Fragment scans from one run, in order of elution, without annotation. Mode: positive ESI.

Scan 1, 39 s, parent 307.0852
peaks = [(76.0252,33),(77.0292,7),(83.0139,7),(84.0464,100),(85.0415,41),(86.1025,11),(95.0634,8),(101.0539,8),(108.0455,7),(112.0440,15),(130.0544,12),(136.0432,8),(142.0363,14),(153.0696,10),(162.0248,16),(162.0621,8),(177.0352,12),(180.0505,7),(185.0412,26),(196.0756,8),(231.0439,13),(231.0718,8)]

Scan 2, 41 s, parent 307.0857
peaks = [(75.0673,6),(76.0240,20),(81.0545,6),(82.0650,8),(84.0464,100),(85.0411,11),(88.0426,6),(91.0564,14),(116.0160,14),(123.0568,9),(130.0513,11),(131.0472,8),(140.0192,13),(154.0543,9),(159.0295,6),(177.0337,12),(179.0506,17),(180.0544,9),(186.0361,7),(211.0804,8),(231.0476,13),(288.0720,8)]

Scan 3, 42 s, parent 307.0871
peaks = [(80.0513,8),(84.0464,100),(85.0416,12),(91.0583,8),(94.0667,9),(114.0360,12),(116.0113,10),(119.0422,13),(130.0529,20),(131.9954,22),(136.0426,17),(142.0334,19),(155.0855,9),(156.0697,14),(174.0046,7),(177.0347,14),(185.0408,17),(202.0376,8),(231.0436,30),(261.0535,8),(286.9000,7),(291.0663,9)]

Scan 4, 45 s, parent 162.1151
peaks = [(79.0254,7),(85.0292,29),(86.0326,11),(102.0864,13),(103.0394,24),(120.0784,16),(145.0550,5),(162.1164,100)]

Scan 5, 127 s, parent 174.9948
peaks = [(74.9390,9),(84.9615,16),(86.0090,10),(97.9715,10),(101.0262,11),(107.0853,9),(114.0934,100),(120.9860,11),(121.0290,11),(128.9909,12),(129.9925,10),(130.0670,10),(130.9044,5),(134.9574,8),(146.9633,9),(158.0682,12),(174.9962,10)]

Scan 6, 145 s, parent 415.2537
peaks = [(83.0549,18),(84.0482,40),(86.0991,100),(89.0634,28),(104.1122,23),(112.0918,19),(120.0840,57),(130.0537,21),(134.0468,20),(136.0771,44),(140.0539,19),(141.0492,19),(162.0994,36),(166.0639,20),(184.0770,52),(229.1538,17),(241.1658,27),(264.1165,18),(272.1790,17),(317.2154,22),(398.1660,20),(415.2542,36)]

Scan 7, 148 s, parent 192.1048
peaks = [(94.0691,4),(96.0450,2),(103.0536,2),(106.0667,2),(107.0769,11),(108.0836,5),(110.0578,4),(116.0510,2),(116.9640,2),(122.0636,2),(131.0713,2),(133.0663,2),(134.0600,6),(135.0713,3),(149.0834,12),(150.0061,4),(150.0917,30),(151.0900,2),(158.0876,2),(166.0714,2),(181.0759,5),(192.1054,100)]

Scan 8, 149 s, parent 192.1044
peaks = [(80.9559,2),(94.0636,2),(103.0579,2),(106.0627,6),(107.0755,13),(108.0831,16),(109.0849,2),(120.0806,4),(121.0154,2),(128.0374,2),(131.0681,2),(134.0619,16),(135.0589,2),(147.0718,2),(149.0656,3),(149.0863,13),(150.0942,27),(151.0930,2),(164.0744,2),(165.0933,3),(181.0755,4),(192.1052,100)]

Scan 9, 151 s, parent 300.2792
peaks = [(84.0834,21),(85.0309,35),(92.0534,13),(109.0658,17),(109.0795,11),(123.0986,12),(127.0792,12),(140.1456,100),(147.9572,13),(165.0900,13),(171.1311,29),(193.1210,16),(209.1503,82),(210.1511,12),(219.1294,26),(225.1280,12),(233.1620,12),(235.1668,58),(259.1725,22),(261.1792,29),(263.7377,16),(275.1993,27)]

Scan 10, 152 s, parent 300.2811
peaks = [(81.0658,10),(84.0856,17),(95.0465,8),(96.0836,16),(109.0790,8),(110.0645,13),(123.1170,10),(127.0775,34),(131.0856,11),(134.0738,13),(140.1457,45),(151.0983,13),(171.1297,17),(179.1048,11),(185.1266,14),(209.1555,45),(235.1691,100),(236.1659,8),(237.1726,8),(259.1698,15),(263.7374,20),(287.1989,14)]

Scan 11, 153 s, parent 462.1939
peaks = [(76.0238,68),(84.0468,100),(85.0435,53),(86.0989,24),(92.0231,25),(95.0864,33),(109.1054,45),(113.0420,33),(116.0177,22),(130.0525,39),(131.0456,29),(145.0679,26),(162.0257,41),(167.0562,22),(170.0277,28),(177.0370,73),(179.0503,28),(184.0724,38),(231.0464,32),(243.0441,22),(348.2917,23),(462.1901,51)]

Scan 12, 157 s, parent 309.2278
peaks = [(82.0396,6),(85.0305,100),(135.1200,11),(170.0603,11),(187.1540,12),(225.0541,10),(252.1005,6)]

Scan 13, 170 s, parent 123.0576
peaks = [(78.0377,7),(80.0517,87),(96.0474,26),(123.0588,100)]

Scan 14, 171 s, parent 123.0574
peaks = [(78.0389,8),(80.0523,79),(80.9319,5),(96.0481,13),(123.0572,100)]

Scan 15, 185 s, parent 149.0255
peaks = [(84.0464,2),(93.0360,7),(102.0597,2),(111.0461,17),(120.9953,1),(121.0332,55),(121.1050,1),(122.0021,1),(122.0347,2),(149.0260,100)]

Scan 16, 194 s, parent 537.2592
peaks = [(80.0517,11),(83.0516,2),(85.0325,2),(86.0993,5),(87.0471,2),(91.0559,6),(104.1097,3),(105.0789,2),(107.0681,2),(107.0885,14),(108.0916,2),(117.0740,3),(119.0632,3),(119.0887,50),(120.0906,7),(123.0579,100),(124.0612,7),(125.0021,7),(133.0672,3),(135.0830,11),(184.0767,7),(415.2101,5)]

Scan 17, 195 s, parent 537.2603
peaks = [(78.0361,4),(80.0522,11),(83.0507,3),(85.0303,2),(91.0560,9),(93.0693,2),(104.1097,10),(105.0715,2),(107.0872,18),(108.0901,3),(117.0746,4),(119.0876,65),(120.0915,7),(123.0574,100),(124.0607,8),(125.0023,3),(133.0659,2),(133.1091,2),(135.0828,16),(184.0749,17),(281.1380,2),(415.2138,11)]

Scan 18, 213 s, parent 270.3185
peaks = [(85.1033,16),(97.0137,11),(98.9864,6),(133.0696,12),(135.0733,5),(136.0851,7),(137.0408,5),(149.1375,9),(161.0768,6),(181.0766,9),(209.1344,3),(209.1549,6),(209.1954,8),(211.2456,5),(217.1445,6),(226.1014,6),(235.2187,5),(270.3209,100)]

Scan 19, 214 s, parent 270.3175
peaks = [(95.0522,10),(98.9854,19),(107.0856,8),(134.9931,5),(137.0455,16),(191.1793,20),(219.9925,14),(225.2253,10),(270.3190,100)]

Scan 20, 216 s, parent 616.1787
peaks = [(86.0989,3),(320.2627,2),(469.1127,3),(481.1292,2),(482.1229,3),(483.1278,14),(484.1332,6),(485.1291,2),(495.1488,3),(496.1557,9),(497.1459,33),(498.1515,100),(499.1544,35),(500.1565,6),(543.1550,3),(555.1663,7),(556.1727,3),(557.1642,79),(558.1669,25),(559.1738,5),(614.1802,4),(616.1780,70)]

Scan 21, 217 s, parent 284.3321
peaks = [(85.1013,8),(86.0819,9),(95.0899,8),(98.9862,10),(107.0848,14),(110.9602,7),(117.0570,13),(121.1019,10),(137.0550,10),(149.1007,9),(231.9483,4),(240.2703,11),(274.8843,8),(284.3347,100)]

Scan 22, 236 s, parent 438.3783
peaks = [(89.0623,100),(91.0572,14),(98.9864,5),(101.9778,6),(132.0794,6),(133.0868,23),(136.9888,5),(144.9823,4),(177.1106,4),(188.0392,6),(188.9269,4),(195.1241,6),(239.0251,5),(239.1499,83),(261.1428,6),(266.1552,8),(271.2610,4),(364.3216,4),(403.2887,6),(421.3540,7),(422.3604,5),(436.3668,7)]

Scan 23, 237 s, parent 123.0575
peaks = [(78.0372,17),(79.0404,2),(79.0542,2),(79.0658,3),(80.0519,83),(81.0542,2),(94.0701,3),(96.0463,4),(105.0457,3),(106.0318,4),(107.0325,1),(116.9722,1),(120.0815,2),(123.0581,100)]

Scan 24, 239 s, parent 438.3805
peaks = [(85.1048,9),(86.0976,10),(89.0623,28),(93.0726,19),(95.0486,13),(109.1047,14),(120.0944,10),(125.0050,10),(132.0775,9),(144.0793,15),(146.9611,9),(148.0640,8),(163.1522,9),(177.1135,9),(179.0500,8),(184.0716,9),(239.1507,100),(261.1335,9),(293.9839,10),(312.1561,9),(413.0950,9),(436.2306,10)]

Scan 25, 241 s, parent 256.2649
peaks = [(83.0487,7),(88.0776,35),(91.0585,10),(97.1015,10),(111.0430,10),(115.0698,15),(116.1114,9),(123.0823,10),(228.8896,10),(256.2668,100)]

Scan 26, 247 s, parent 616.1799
peaks = [(86.1002,1),(468.1024,3),(469.1166,3),(470.1213,2),(471.1238,2),(482.1215,3),(483.1288,13),(484.1318,6),(485.1431,2),(495.1486,2),(496.1527,4),(497.1454,42),(498.1519,100),(499.1537,29),(500.1569,4),(555.1718,9),(556.1525,2),(557.1650,58),(558.1680,21),(559.1709,4),(614.1897,3),(616.1786,51)]

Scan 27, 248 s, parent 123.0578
peaks = [(78.0355,6),(80.0519,80),(81.0535,3),(83.0624,1),(96.0486,11),(98.9437,2),(123.0563,100)]

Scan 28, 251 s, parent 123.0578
peaks = [(78.0353,2),(78.1023,1),(80.0519,62),(81.0571,2),(83.0676,3),(96.0454,13),(105.0716,2),(123.0582,100)]

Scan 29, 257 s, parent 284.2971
peaks = [(81.0678,12),(84.0909,8),(85.0413,8),(91.0574,19),(94.9457,7),(97.0698,13),(102.0943,16),(105.0476,10),(116.1092,10),(121.1042,8),(135.0815,7),(135.1167,10),(136.0632,9),(149.1369,10),(171.1397,11),(195.1746,7),(205.0470,11),(206.0167,12),(230.1313,13),(279.1028,8),(282.2704,9),(284.2995,100)]

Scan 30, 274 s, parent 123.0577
peaks = [(78.0369,11),(80.0522,64),(96.0464,26),(98.9480,1),(123.0575,100)]

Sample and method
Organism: Mus musculus
Instrument: maXis
Material: heart tissue
Health: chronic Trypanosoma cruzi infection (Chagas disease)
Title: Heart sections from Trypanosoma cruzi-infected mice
